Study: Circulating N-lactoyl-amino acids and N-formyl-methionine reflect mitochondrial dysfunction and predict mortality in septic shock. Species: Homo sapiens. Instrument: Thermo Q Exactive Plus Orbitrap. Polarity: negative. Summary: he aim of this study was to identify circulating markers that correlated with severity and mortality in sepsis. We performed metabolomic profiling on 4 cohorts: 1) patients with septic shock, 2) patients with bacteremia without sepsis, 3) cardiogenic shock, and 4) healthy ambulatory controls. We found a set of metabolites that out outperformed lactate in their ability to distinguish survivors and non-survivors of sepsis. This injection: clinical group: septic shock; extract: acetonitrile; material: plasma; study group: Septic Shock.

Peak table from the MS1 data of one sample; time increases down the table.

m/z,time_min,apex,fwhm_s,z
636.044,5.79,1.6e5,9,-
101.011,5.79,1.2e5,8,-
223.009,5.81,1.1e6,33,-
143.024,5.81,7.0e5,34,-
308.099,5.81,3.7e5,5,-
97.027,5.81,3.2e5,8,-
701.023,5.81,2.3e5,17,-
554.040,5.81,1.9e5,16,-
223.057,5.81,1.8e5,7,-
73.002,5.81,1.6e5,7,-
82.003,5.82,1.1e6,15,-
381.039,5.82,8.4e5,6,-
605.067,5.82,6.3e5,6,-
687.069,5.82,5.5e5,6,-
463.043,5.82,4.0e5,7,-
299.036,5.82,3.9e5,6,-
308.031,5.82,3.8e5,20,-
386.993,5.82,3.4e5,29,-
769.071,5.82,2.8e5,5,-
118.969,5.82,2.8e5,13,-
265.017,5.82,2.7e5,11,-
140.906,5.82,2.7e5,8,-
223.038,5.82,2.7e5,20,-
223.130,5.82,2.6e5,13,-
780.503,5.82,2.5e5,6,-
311.000,5.84,1.0e6,5,-
228.996,5.84,8.9e5,5,-
140.993,5.84,6.6e5,10,-
157.012,5.84,5.7e5,6,-
217.033,5.84,4.9e5,7,-
79.451,5.84,3.8e5,13,-
932.026,5.84,3.5e5,9,-
387.060,5.84,3.2e5,14,-
472.037,5.84,3.2e5,17,-
944.007,5.84,2.5e5,8,-
386.772,5.84,2.4e5,9,-
627.048,5.84,1.8e5,5,-
374.015,5.84,1.6e5,18,-
659.001,5.84,1.5e5,9,-
124.998,5.84,1.4e5,33,-
